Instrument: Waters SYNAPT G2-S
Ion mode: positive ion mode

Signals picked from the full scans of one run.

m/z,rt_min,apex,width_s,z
285.242,7.85,3.9e2,36,-
149.018,7.88,3.0e2,13,-
345.156,7.88,2.6e2,13,-
167.103,7.91,5.9e2,36,-
213.109,7.91,3.9e2,15,-
165.087,7.91,3.0e2,28,-
179.139,7.91,2.4e2,32,-
126.966,7.91,2.3e2,17,-
156.039,7.94,5.8e2,15,-
127.528,7.94,4.7e2,45,-
107.079,7.98,7.2e2,17,-
331.177,7.98,6.5e2,9,-
283.052,7.98,6.3e2,11,-
177.087,7.98,5.7e2,13,-
207.097,7.98,5.6e2,41,-
261.133,7.98,5.2e2,13,-
135.075,7.98,3.7e2,13,-
355.124,7.98,3.3e2,13,-
181.081,7.98,3.2e2,26,-
181.120,7.98,2.8e2,17,-
366.142,7.98,2.7e2,22,-
339.147,8.01,4.3e2,13,-
219.054,8.01,3.2e2,28,-
293.138,8.01,3.1e2,22,-
191.103,8.01,2.8e2,24,-
247.085,8.06,7.6e2,15,-
177.051,8.06,4.2e2,26,-
159.078,8.06,4.1e2,24,-
413.274,8.06,3.0e2,17,-
171.116,8.10,7.8e2,11,-
267.062,8.10,5.1e2,15,-
111.074,8.10,3.1e2,20,-
106.002,8.10,2.9e2,22,-
267.118,8.10,2.7e2,22,-
241.068,8.13,9.1e2,20,-
168.994,8.13,7.2e2,41,-
163.035,8.13,5.1e2,26,-
138.983,8.13,4.3e2,64,-
171.058,8.13,4.2e2,8,-
156.021,8.13,3.6e2,30,-
292.047,8.13,3.5e2,19,-
282.056,8.13,3.4e2,36,-
251.125,8.16,7.5e2,13,-
138.534,8.16,6.5e2,26,-
141.978,8.16,6.0e2,58,-
279.158,8.16,4.0e2,43,-
309.173,8.16,3.2e2,22,-
307.099,8.16,2.9e2,19,-
153.086,8.19,6.0e2,24,-
182.957,8.19,4.6e2,18,-
237.072,8.19,3.0e2,11,-
385.172,8.19,3.0e2,15,-
159.112,8.25,5.2e2,72,-
183.012,8.25,2.5e2,19,-
154.978,8.28,5.7e2,37,-
123.075,8.28,4.3e2,15,-
139.069,8.28,2.6e2,15,-
345.193,8.32,9.3e2,17,-
180.077,8.32,4.5e2,17,-
176.927,8.32,3.9e2,26,-
282.037,8.32,3.6e2,59,-
121.059,8.35,4.6e2,38,-
297.062,8.35,4.5e2,32,-
89.065,8.35,3.5e2,10,-
297.171,8.35,2.4e2,22,-
255.157,8.38,7.9e2,11,-
77.032,8.38,7.7e2,11,-
267.064,8.38,5.5e2,43,-
157.079,8.38,4.9e2,41,-
343.178,8.38,4.0e2,17,-
308.211,8.38,3.9e2,15,-
237.111,8.38,3.8e2,24,-
132.044,8.41,5.6e2,15,-
95.080,8.41,3.8e2,15,-
162.072,8.41,2.9e2,19,-
407.164,8.47,6.8e2,13,-
219.079,8.47,6.5e2,45,-
340.167,8.47,3.9e2,30,-
125.090,8.47,3.8e2,20,-
253.142,8.47,3.7e2,38,-
197.114,8.47,3.6e2,9,-
115.008,8.47,3.4e2,26,-
229.036,8.50,6.9e2,11,-
303.036,8.50,6.6e2,28,-
139.107,8.50,5.5e2,26,-
223.130,8.50,4.6e2,32,-
373.189,8.50,4.3e2,19,-
165.085,8.50,3.1e2,13,-
269.136,8.54,7.2e2,17,-
139.038,8.54,7.2e2,19,-
149.090,8.54,4.8e2,40,-
147.075,8.54,3.9e2,50,-
175.108,8.54,3.8e2,52,-
413.189,8.54,3.6e2,17,-
236.049,8.57,9.1e2,28,-
263.164,8.57,5.7e2,19,-
93.063,8.57,4.4e2,15,-
241.062,8.57,3.0e2,17,-
128.056,8.57,2.4e2,26,-
287.185,8.60,8.1e2,13,-
152.055,8.60,7.8e2,34,-
131.081,8.60,6.2e2,36,-
263.090,8.60,3.4e2,19,-
192.171,8.60,3.3e2,30,-
198.560,8.63,9.3e2,20,-
251.126,8.63,7.8e2,11,-
293.174,8.63,7.1e2,13,-
365.010,8.63,6.8e2,30,-
191.102,8.63,5.1e2,9,-
156.021,8.63,4.2e2,24,-
207.097,8.63,3.0e2,15,-
168.017,8.63,2.4e2,22,-
193.100,8.69,8.9e2,34,-
447.116,8.69,7.2e2,38,-
375.189,8.76,5.6e2,32,-
385.172,8.76,5.3e2,32,-
177.069,8.76,4.9e2,42,-
206.189,8.76,3.7e2,21,-
185.110,8.76,3.4e2,17,-
132.957,8.76,3.0e2,17,-
134.988,8.79,7.6e2,47,-
152.056,8.79,6.3e2,21,-
105.064,8.79,6.2e2,15,-
133.095,8.79,5.7e2,35,-
77.999,8.79,5.5e2,28,-
268.022,8.79,5.4e2,62,-
151.019,8.79,5.2e2,55,-
121.096,8.79,4.9e2,24,-
380.983,8.79,4.3e2,41,-
191.067,8.79,4.2e2,24,-
215.037,8.79,3.8e2,38,-
225.148,8.79,3.7e2,17,-
269.059,8.82,9.3e2,34,-
191.103,8.82,6.7e2,15,-
181.031,8.82,6.6e2,17,-
227.124,8.82,5.8e2,42,-
282.054,8.82,5.6e2,21,-
419.157,8.82,4.9e2,17,-
213.960,8.82,3.5e2,15,-
296.018,8.88,9.2e2,9,-
193.101,8.88,7.7e2,43,-
216.070,8.88,7.5e2,24,-
253.107,8.88,7.0e2,24,-
236.165,8.88,4.9e2,32,-
253.029,8.88,4.6e2,15,-
236.045,8.88,4.5e2,21,-
252.094,8.88,4.0e2,15,-
176.927,8.88,4.0e2,28,-
379.976,8.88,3.3e2,22,-
309.171,8.88,3.1e2,26,-
181.081,8.88,2.6e2,19,-
137.003,8.91,8.6e2,43,-
91.048,8.91,8.0e2,47,-
383.154,8.91,8.0e2,8,-
176.104,8.91,6.3e2,21,-
327.183,8.91,5.9e2,13,-
367.180,8.91,5.7e2,10,-
119.025,8.91,5.4e2,43,-
105.028,8.91,5.4e2,24,-
193.119,8.91,5.2e2,48,-
153.086,8.91,4.9e2,48,-
106.002,8.91,4.6e2,53,-
271.155,8.91,4.5e2,21,-
159.076,8.91,4.0e2,37,-
190.013,8.91,3.9e2,28,-
111.038,8.91,3.7e2,15,-
155.067,8.91,3.7e2,78,-
227.055,8.91,3.0e2,15,-
223.133,8.91,2.9e2,24,-
251.125,8.94,6.0e2,27,-
109.015,8.94,5.6e2,40,-
78.995,8.94,4.1e2,38,-
201.089,8.94,3.6e2,15,-
448.113,8.94,3.4e2,26,-
235.166,8.94,2.8e2,21,-
159.058,8.98,8.5e2,17,-
132.042,8.98,8.2e2,40,-
179.030,8.98,7.8e2,40,-
135.111,8.98,7.8e2,15,-
74.089,8.98,6.9e2,9,-
373.193,8.98,6.4e2,22,-
292.046,8.98,6.0e2,21,-
167.103,8.98,6.0e2,34,-
206.187,8.98,5.3e2,17,-
281.137,8.98,4.8e2,30,-
189.959,8.98,4.7e2,42,-
253.015,8.98,4.3e2,13,-
202.101,8.98,4.1e2,32,-
171.115,8.98,4.0e2,21,-
253.143,8.98,3.7e2,15,-
243.031,8.98,3.6e2,30,-
203.105,8.98,3.6e2,37,-
249.021,8.98,3.3e2,15,-
217.119,8.98,3.0e2,17,-
247.130,8.98,3.0e2,33,-
327.144,9.01,7.3e2,9,-
189.124,9.01,3.5e2,52,-
429.106,9.01,2.9e2,10,-
231.097,9.01,2.6e2,16,-
104.003,9.04,7.4e2,25,-
